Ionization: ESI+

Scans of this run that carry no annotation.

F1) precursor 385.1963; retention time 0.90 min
DOMINANT (50-100%): m/z 385.1965
MINOR (0-15%): m/z 50.9883 / 54.9071 / 55.0547 / 67.0327 / 70.0653 / 83.0189 / 83.0544 / 84.0917 / 93.9378 / 99.0434 / 101.0598 / 116.0707 / 168.9842 / 189.1530 / 196.7666 / 223.1077 / 225.1093 / 285.1446 / 301.1179

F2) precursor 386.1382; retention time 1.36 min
DOMINANT (50-100%): m/z 386.1382
MINOR (0-15%): m/z 84.0810 / 112.0758 / 116.0710 / 124.0992 / 129.1023 / 132.0676 / 169.0311 / 190.0194 / 193.8782 / 203.0529 / 281.2031 / 317.8248

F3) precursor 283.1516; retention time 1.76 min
DOMINANT (50-100%): m/z 283.1516
MINOR (0-15%): m/z 51.0793 / 70.0653 / 72.0811 / 89.0597 / 92.1078 / 101.0598 / 123.0806 / 141.8805 / 159.8463 / 164.9206 / 199.0641 / 203.0712 / 220.0970 / 238.1078 / 239.0588 / 243.0379 / 247.1330 / 265.1180 / 266.1002

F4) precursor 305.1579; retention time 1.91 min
DOMINANT (50-100%): m/z 305.1579
MINOR (0-15%): m/z 70.0654 / 81.0335 / 84.0443 / 86.0966 / 90.9767 / 91.8890 / 97.0650 / 98.0600 / 100.0755 / 101.0598 / 110.0601 / 116.0705 / 126.0915 / 149.0961 / 164.0344 / 180.1023 / 202.0857 / 207.1127 / 207.1380 / 225.1483 / 289.0699

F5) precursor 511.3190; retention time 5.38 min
DOMINANT (50-100%): m/z 511.3192
MINOR (0-15%): m/z 50.9204 / 50.9817 / 89.0598 / 90.9767 / 91.8869 / 91.8901 / 123.8820 / 124.8632 / 128.9537 / 135.1170 / 149.1429 / 193.1847 / 293.1548 / 480.6912

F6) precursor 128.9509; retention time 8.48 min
DOMINANT (50-100%): m/z 87.0041 / 113.9638
INTERMEDIATE (15-50%): m/z 77.9989
MINOR (0-15%): m/z 86.0064 / 96.0093 / 111.9684
